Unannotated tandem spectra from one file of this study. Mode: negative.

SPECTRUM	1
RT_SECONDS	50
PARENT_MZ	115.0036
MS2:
115.004 = 0.112
71.014 = 1.000

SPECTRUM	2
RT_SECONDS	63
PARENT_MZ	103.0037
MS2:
103.004 = 0.056
59.014 = 1.000

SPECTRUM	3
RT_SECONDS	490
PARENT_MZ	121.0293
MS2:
121.029 = 1.000
106.124 = 0.013
103.173 = 0.013
93.034 = 0.020
92.651 = 0.016
91.506 = 0.012
89.128 = 0.012
82.747 = 0.013
76.216 = 0.011
57.437 = 0.011

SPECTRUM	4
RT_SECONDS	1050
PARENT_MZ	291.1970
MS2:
291.197 = 1.000
73.029 = 0.654

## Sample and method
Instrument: Q Exactive Orbitrap
